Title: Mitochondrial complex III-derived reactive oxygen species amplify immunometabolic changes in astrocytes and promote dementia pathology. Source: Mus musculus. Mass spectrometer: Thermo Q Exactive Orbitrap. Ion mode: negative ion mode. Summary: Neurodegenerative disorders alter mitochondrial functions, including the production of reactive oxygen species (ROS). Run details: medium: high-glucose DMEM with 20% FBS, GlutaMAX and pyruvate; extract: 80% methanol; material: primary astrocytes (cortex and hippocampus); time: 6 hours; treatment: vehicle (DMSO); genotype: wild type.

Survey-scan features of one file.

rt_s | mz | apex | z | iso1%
395 | 612.100 | 4.2e4 | - | -
395 | 214.015 | 3.9e4 | - | -
396 | 162.023 | 2.4e5 | 1 | 13
396 | 530.097 | 1.1e5 | 1 | 47
396 | 188.092 | 6.7e4 | - | -
396 | 178.027 | 4.4e4 | - | -
397 | 158.046 | 2.6e5 | - | -
397 | 470.089 | 1.7e5 | 1 | 36
397 | 448.095 | 1.6e5 | - | -
397 | 239.140 | 5.3e4 | - | -
397 | 277.011 | 4.5e4 | - | -
397 | 385.074 | 3.9e4 | - | -
399 | 227.997 | 9.5e4 | - | -
399 | 138.987 | 8.0e4 | - | -
399 | 255.029 | 5.5e4 | - | -
399 | 193.033 | 4.1e4 | - | -
399 | 426.104 | 3.9e4 | - | -
400 | 552.091 | 6.6e4 | - | -
400 | 201.035 | 6.1e4 | - | -
400 | 261.038 | 5.9e4 | - | -
400 | 450.092 | 5.4e4 | - | -
400 | 211.061 | 4.8e4 | - | -
401 | 107.050 | 1.9e5 | - | -
401 | 248.054 | 9.2e4 | - | -
401 | 328.077 | 7.6e4 | - | -
401 | 449.096 | 7.5e4 | - | -
401 | 282.038 | 6.4e4 | - | -
401 | 262.048 | 5.5e4 | - | -
401 | 232.059 | 4.1e4 | - | -
402 | 553.152 | 1.2e5 | 1 | 50
402 | 575.147 | 1.0e5 | 1 | 35
402 | 260.059 | 6.0e4 | - | -
402 | 636.157 | 5.7e4 | 1 | 65
402 | 195.089 | 5.5e4 | - | -
402 | 658.209 | 5.4e4 | 1 | 68
402 | 72.009 | 5.3e4 | - | -
402 | 598.201 | 4.7e4 | - | -
402 | 309.057 | 4.7e4 | - | -
402 | 516.198 | 4.4e4 | - | -
404 | 351.132 | 3.3e5 | 1 | 19
404 | 165.069 | 2.6e5 | - | -
404 | 222.030 | 2.1e5 | - | -
404 | 493.144 | 2.0e5 | 1 | 41
404 | 186.041 | 1.3e5 | - | -
404 | 292.067 | 5.6e4 | - | -
404 | 286.067 | 5.5e4 | - | -
404 | 740.212 | 4.8e4 | 1 | 65
404 | 404.060 | 4.3e4 | - | -
404 | 657.149 | 4.1e4 | - | -
404 | 822.215 | 3.9e4 | 1 | 57
404 | 486.063 | 3.9e4 | - | -
405 | 249.049 | 2.9e5 | 1 | 12
405 | 164.077 | 2.7e5 | - | -
405 | 164.060 | 9.4e4 | - | -
405 | 635.155 | 7.8e4 | - | -
405 | 217.108 | 7.2e4 | - | -
405 | 224.027 | 7.1e4 | - | -
405 | 164.085 | 6.1e4 | - | -
405 | 364.042 | 4.0e4 | - | -
405 | 717.157 | 3.7e4 | - | -
406 | 222.077 | 1.2e5 | - | -
406 | 114.936 | 5.5e4 | - | -
407 | 88.004 | 4.5e5 | - | -
407 | 267.090 | 1.4e5 | - | -
407 | 274.069 | 6.1e4 | - | -
407 | 379.143 | 5.6e4 | - | -
407 | 416.081 | 4.9e4 | - | -
408 | 334.078 | 1.3e5 | 1 | 23
410 | 311.023 | 9.5e4 | - | -
410 | 146.082 | 4.1e4 | - | -
411 | 229.020 | 4.1e5 | 1 | 11
411 | 168.999 | 6.9e4 | - | -
411 | 519.167 | 6.4e4 | - | -
411 | 257.015 | 5.9e4 | - | -
411 | 371.032 | 5.6e4 | - | -
411 | 601.171 | 4.6e4 | - | -
412 | 130.081 | 3.8e5 | - | -
412 | 169.011 | 2.2e5 | - | -
412 | 317.148 | 1.5e5 | 1 | 19
412 | 158.082 | 1.0e5 | - | -
412 | 197.007 | 6.7e4 | - | -
412 | 459.159 | 4.9e4 | - | -
413 | 377.156 | 1.0e5 | 1 | 32
414 | 130.068 | 3.9e4 | - | -
416 | 130.080 | 2.5e5 | - | -
416 | 194.906 | 1.7e5 | - | -
416 | 130.079 | 1.5e5 | - | -
416 | 130.097 | 1.1e5 | - | -
416 | 87.011 | 1.1e5 | - | -
416 | 158.118 | 1.0e5 | - | -
416 | 240.085 | 7.1e4 | - | -
416 | 228.064 | 5.1e4 | - | -
416 | 301.095 | 4.3e4 | - | -
416 | 87.030 | 4.1e4 | - | -
416 | 345.097 | 3.7e4 | - | -
417 | 188.046 | 2.9e5 | - | -
417 | 124.040 | 2.6e5 | - | -
417 | 189.034 | 1.4e5 | - | -
417 | 425.175 | 1.3e5 | - | -
417 | 226.075 | 1.2e5 | - | -
417 | 190.043 | 8.8e4 | - | -
417 | 258.083 | 7.0e4 | - | -
417 | 121.944 | 5.8e4 | - | -
417 | 202.108 | 5.8e4 | - | -
417 | 507.177 | 5.3e4 | - | -
417 | 487.181 | 4.3e4 | - | -
417 | 475.213 | 4.0e4 | - | -
417 | 638.259 | 4.0e4 | - | -
418 | 283.163 | 3.5e5 | 1 | 14
418 | 343.172 | 3.4e5 | 1 | 24
418 | 215.064 | 2.4e5 | - | -
418 | 160.061 | 1.7e5 | - | -
418 | 119.947 | 1.6e5 | - | -
418 | 208.934 | 1.0e5 | - | -
418 | 98.967 | 5.1e4 | - | -
419 | 122.025 | 2.9e5 | 1 | 12
419 | 170.079 | 1.4e5 | - | -
419 | 285.089 | 7.1e4 | - | -
419 | 110.976 | 6.5e4 | - | -
419 | 180.033 | 6.2e4 | - | -
419 | 370.075 | 5.7e4 | - | -
419 | 294.093 | 5.2e4 | - | -
419 | 151.007 | 4.6e4 | - | -
419 | 556.256 | 4.3e4 | - | -
419 | 104.035 | 3.6e4 | - | -
420 | 131.084 | 3.5e5 | - | -
420 | 97.041 | 2.5e5 | - | -
420 | 130.126 | 2.2e5 | - | -
420 | 237.124 | 1.6e5 | - | -
420 | 485.183 | 1.1e5 | - | -
420 | 130.051 | 1.1e5 | - | -
420 | 274.024 | 9.6e4 | - | -
420 | 287.053 | 8.0e4 | - | -
420 | 130.098 | 6.5e4 | - | -
420 | 130.074 | 5.5e4 | - | -
420 | 198.074 | 4.2e4 | - | -
420 | 314.073 | 3.7e4 | - | -
422 | 225.097 | 6.9e4 | - | -
422 | 818.590 | 4.1e4 | - | -
422 | 296.171 | 3.8e4 | - | -
423 | 356.027 | 5.6e4 | - | -
423 | 195.033 | 4.6e4 | - | -
423 | 147.946 | 4.5e4 | - | -
424 | 214.015 | 8.7e4 | - | -
424 | 201.053 | 7.3e4 | - | -
424 | 128.072 | 6.3e4 | - | -
424 | 216.990 | 4.2e4 | - | -
425 | 156.912 | 2.6e5 | - | -
425 | 158.910 | 1.2e5 | - | -
425 | 201.015 | 6.6e4 | - | -
425 | 112.922 | 6.2e4 | - | -
425 | 170.997 | 4.3e4 | - | -
425 | 244.099 | 4.1e4 | - | -
426 | 83.025 | 4.6e5 | - | -
426 | 176.092 | 3.4e5 | - | -
426 | 254.080 | 3.3e5 | 1 | 13
426 | 133.050 | 1.3e5 | - | -
426 | 146.082 | 8.5e4 | - | -
426 | 207.077 | 7.1e4 | - | -
426 | 247.166 | 4.8e4 | - | -
426 | 438.217 | 4.3e4 | - | -
426 | 321.080 | 4.0e4 | - | -
428 | 117.056 | 2.6e5 | - | -
428 | 360.115 | 7.1e4 | - | -
428 | 190.051 | 6.1e4 | - | -
428 | 219.100 | 4.8e4 | - | -
428 | 318.028 | 4.2e4 | - | -
429 | 300.106 | 3.0e5 | 1 | 11
429 | 300.093 | 2.4e5 | - | -
429 | 382.096 | 1.5e5 | 1 | 25
429 | 201.035 | 7.4e4 | - | -
429 | 464.099 | 4.3e4 | - | -
429 | 303.081 | 4.1e4 | - | -
429 | 173.045 | 3.8e4 | - | -
429 | 442.105 | 3.7e4 | - | -
430 | 437.213 | 1.9e5 | - | -
430 | 322.077 | 1.4e5 | - | -
431 | 107.036 | 9.6e4 | - | -
431 | 382.109 | 5.4e4 | - | -
433 | 122.025 | 2.9e5 | - | -
433 | 267.073 | 2.1e5 | - | -
433 | 88.040 | 1.6e5 | - | -
433 | 168.041 | 4.4e4 | - | -
433 | 431.188 | 3.9e4 | - | -
435 | 130.126 | 1.4e5 | - | -
436 | 83.025 | 4.3e5 | - | -
436 | 130.097 | 6.5e4 | - | -
436 | 357.101 | 3.6e4 | - | -
437 | 436.104 | 1.9e5 | 1 | 25
437 | 227.092 | 5.9e4 | - | -
437 | 370.075 | 5.1e4 | - | -
437 | 218.054 | 4.4e4 | - | -
437 | 452.078 | 4.1e4 | - | -
437 | 278.063 | 3.8e4 | - | -
437 | 115.921 | 3.6e4 | - | -
439 | 485.183 | 1.5e5 | 1 | 49
439 | 226.075 | 1.0e5 | - | -
439 | 163.062 | 5.2e4 | - | -
439 | 627.194 | 4.7e4 | 1 | 61
439 | 507.177 | 4.1e4 | - | -
439 | 638.259 | 3.8e4 | 1 | 35
439 | 556.256 | 3.7e4 | - | -
440 | 343.172 | 3.4e5 | 1 | 23
440 | 416.107 | 8.8e4 | - | -
440 | 425.175 | 8.8e4 | 1 | 37
440 | 450.077 | 4.8e4 | - | -
440 | 82.954 | 4.0e4 | - | -
441 | 130.127 | 1.8e5 | - | -
441 | 567.186 | 1.4e5 | 1 | 41
441 | 649.190 | 8.0e4 | 1 | 48
441 | 188.010 | 5.3e4 | - | -
442 | 122.025 | 2.9e5 | - | -
442 | 131.093 | 1.6e5 | - | -
442 | 130.101 | 5.7e4 | - | -
442 | 148.007 | 5.5e4 | - | -
442 | 294.093 | 4.6e4 | - | -
442 | 330.057 | 4.0e4 | - | -
442 | 142.025 | 3.7e4 | - | -
443 | 414.110 | 2.9e5 | 1 | 41
443 | 496.113 | 1.9e5 | 1 | 41
443 | 518.107 | 6.8e4 | - | -
445 | 578.116 | 8.7e4 | 1 | 38
445 | 201.015 | 6.8e4 | - | -
445 | 166.054 | 4.7e4 | - | -
446 | 169.062 | 1.1e5 | - | -
446 | 556.121 | 4.4e4 | - | -
447 | 225.024 | 6.4e4 | - | -
447 | 192.014 | 3.9e4 | - | -
450 | 107.036 | 4.1e5 | - | -
450 | 232.975 | 3.8e5 | - | -
450 | 101.024 | 3.7e5 | 1 | 6
450 | 148.052 | 3.1e5 | - | -
450 | 136.051 | 2.1e5 | - | -
450 | 150.067 | 2.0e5 | - | -
450 | 133.052 | 1.9e5 | - | -
450 | 159.067 | 1.8e5 | - | -
450 | 190.072 | 1.8e5 | - | -
450 | 147.067 | 1.4e5 | - | -
450 | 175.062 | 1.3e5 | - | -
452 | 507.042 | 8.9e4 | - | -
452 | 447.034 | 7.9e4 | - | -
452 | 591.012 | 4.9e4 | - | -
452 | 269.013 | 4.3e4 | - | -
455 | 163.062 | 4.9e5 | - | -
455 | 231.978 | 4.0e5 | - | -
455 | 130.041 | 4.0e5 | - | -
455 | 138.067 | 3.8e5 | - | -
455 | 202.073 | 3.3e5 | - | -
455 | 186.078 | 3.2e5 | - | -
455 | 160.063 | 3.1e5 | - | -
455 | 139.051 | 2.3e5 | - | -
455 | 185.083 | 2.3e5 | - | -
455 | 105.046 | 2.2e5 | - | -
455 | 172.063 | 2.2e5 | - | -
455 | 121.041 | 2.2e5 | - | -
455 | 135.056 | 2.1e5 | - | -
455 | 184.062 | 1.9e5 | - | -
455 | 141.067 | 1.8e5 | - | -
455 | 133.041 | 1.8e5 | - | -
455 | 161.046 | 1.8e5 | - | -
455 | 191.057 | 1.3e5 | - | -
455 | 153.067 | 1.2e5 | - | -
455 | 173.046 | 1.0e5 | - | -
455 | 188.057 | 1.0e5 | - | -
455 | 188.094 | 1.0e5 | - | -
455 | 196.062 | 9.6e4 | - | -
455 | 146.036 | 9.4e4 | - | -
455 | 199.073 | 8.9e4 | - | -
455 | 200.057 | 8.1e4 | - | -
455 | 126.056 | 7.6e4 | - | -
455 | 122.072 | 7.2e4 | - | -
455 | 165.067 | 6.7e4 | - | -
455 | 169.052 | 6.4e4 | - | -
455 | 220.083 | 6.1e4 | - | -
455 | 199.062 | 6.0e4 | - | -
455 | 149.036 | 5.2e4 | - | -
455 | 155.036 | 4.2e4 | - | -
455 | 187.073 | 4.1e4 | - | -
455 | 168.066 | 3.7e4 | - | -
455 | 197.057 | 3.6e4 | - | -
456 | 135.067 | 4.9e5 | - | -
456 | 122.036 | 4.9e5 | - | -
456 | 177.078 | 4.1e5 | - | -
456 | 118.041 | 3.6e5 | - | -
456 | 127.051 | 3.5e5 | - | -
456 | 158.072 | 3.3e5 | - | -
456 | 144.057 | 2.9e5 | - | -
456 | 95.025 | 2.8e5 | - | -
456 | 216.088 | 2.7e5 | - | -
456 | 134.072 | 2.3e5 | - | -
456 | 154.062 | 2.1e5 | - | -
456 | 91.030 | 2.0e5 | - | -
456 | 203.092 | 1.7e5 | - | -
456 | 193.073 | 1.7e5 | - | -
456 | 110.036 | 1.5e5 | - | -
456 | 178.062 | 1.4e5 | - | -
456 | 108.057 | 1.3e5 | - | -
456 | 152.046 | 1.3e5 | - | -
456 | 151.051 | 1.2e5 | - | -
456 | 234.975 | 1.1e5 | - | -
456 | 140.046 | 1.0e5 | - | -
456 | 81.046 | 8.3e4 | - | -
456 | 201.035 | 8.2e4 | - | -
456 | 138.031 | 7.5e4 | - | -
456 | 112.052 | 6.8e4 | - | -
456 | 146.046 | 5.6e4 | - | -
456 | 182.046 | 5.3e4 | - | -
456 | 116.025 | 5.2e4 | - | -
456 | 236.971 | 4.1e4 | - | -
457 | 326.124 | 2.5e5 | 1 | 17
457 | 114.936 | 4.7e4 | - | -
457 | 569.108 | 4.3e4 | - | -
458 | 196.028 | 2.7e5 | - | -
458 | 201.017 | 9.2e4 | - | -
458 | 487.105 | 7.6e4 | 1 | 47
460 | 121.052 | 2.0e5 | - | -
460 | 427.097 | 1.6e5 | - | -
460 | 201.016 | 9.5e4 | - | -
460 | 509.100 | 5.4e4 | - | -
460 | 367.088 | 4.8e4 | - | -
460 | 489.162 | 4.6e4 | 1 | 46
460 | 192.070 | 4.2e4 | - | -
461 | 345.094 | 4.0e5 | 1 | 23
461 | 285.085 | 3.3e5 | 1 | 14
461 | 242.078 | 1.2e5 | - | -
461 | 116.050 | 7.1e4 | - | -
461 | 149.041 | 6.0e4 | - | -
461 | 204.079 | 5.9e4 | - | -
461 | 225.064 | 4.4e4 | - | -
462 | 283.078 | 1.6e5 | - | -
462 | 188.036 | 6.9e4 | - | -
462 | 429.154 | 5.7e4 | - | -
463 | 256.059 | 1.4e5 | - | -
463 | 137.987 | 1.4e5 | - | -
463 | 222.098 | 1.1e5 | - | -
463 | 285.094 | 7.3e4 | - | -
463 | 258.056 | 5.4e4 | - | -
463 | 178.018 | 5.3e4 | - | -
463 | 374.115 | 5.0e4 | - | -
463 | 461.088 | 4.8e4 | - | -
463 | 208.934 | 4.5e4 | - | -
463 | 114.936 | 4.2e4 | - | -
465 | 434.124 | 1.4e5 | 1 | 30
465 | 143.915 | 1.1e5 | - | -
465 | 223.082 | 1.1e5 | - | -
465 | 150.023 | 9.3e4 | - | -
465 | 149.043 | 8.5e4 | - | -
465 | 516.126 | 6.7e4 | - | -
465 | 258.074 | 6.4e4 | - | -
465 | 207.999 | 5.0e4 | - | -
465 | 202.119 | 4.7e4 | - | -
465 | 428.099 | 4.5e4 | - | -
465 | 576.135 | 3.9e4 | - | -
466 | 372.058 | 3.4e5 | - | -
466 | 319.076 | 2.0e5 | 1 | 10
466 | 233.021 | 2.0e5 | - | -
466 | 292.052 | 1.6e5 | - | -
466 | 379.085 | 1.2e5 | 1 | 27
466 | 454.061 | 9.8e4 | 1 | 29
466 | 374.055 | 5.7e4 | - | -
466 | 172.098 | 5.5e4 | - | -
466 | 521.096 | 4.5e4 | - | -
466 | 596.073 | 4.3e4 | - | -
466 | 121.041 | 4.1e4 | - | -
466 | 603.100 | 3.9e4 | - | -
466 | 301.059 | 3.8e4 | - | -
467 | 292.140 | 2.6e5 | 1 | 14
467 | 432.066 | 2.1e5 | - | -
467 | 514.069 | 1.1e5 | 1 | 44
467 | 100.040 | 9.5e4 | - | -
467 | 148.039 | 6.5e4 | - | -
467 | 434.063 | 5.9e4 | - | -
467 | 215.032 | 5.7e4 | - | -
467 | 322.005 | 4.4e4 | - | -
468 | 160.061 | 4.1e5 | 1 | 8
468 | 206.002 | 1.3e5 | - | -
468 | 350.109 | 4.0e4 | - | -
471 | 158.910 | 1.0e5 | - | -
472 | 75.009 | 2.8e5 | - | -
472 | 320.066 | 7.5e4 | - | -
472 | 199.037 | 6.8e4 | - | -
472 | 260.057 | 4.4e4 | - | -
475 | 263.023 | 8.7e4 | - | -
475 | 269.979 | 4.6e4 | - | -
476 | 405.055 | 4.8e4 | - | -
477 | 395.041 | 9.5e4 | - | -
477 | 283.068 | 8.5e4 | - | -
477 | 315.036 | 6.0e4 | - | -
477 | 477.031 | 5.2e4 | - | -
478 | 127.015 | 4.5e5 | - | -
478 | 233.033 | 3.0e5 | - | -
478 | 192.998 | 1.0e5 | - | -
478 | 243.968 | 8.6e4 | - | -
478 | 89.015 | 6.7e4 | - | -
478 | 202.964 | 5.6e4 | - | -
478 | 455.037 | 5.0e4 | - | -
478 | 435.066 | 4.4e4 | - | -
480 | 463.078 | 3.9e4 | - | -
480 | 568.052 | 3.6e4 | - | -
481 | 288.986 | 3.8e5 | - | -
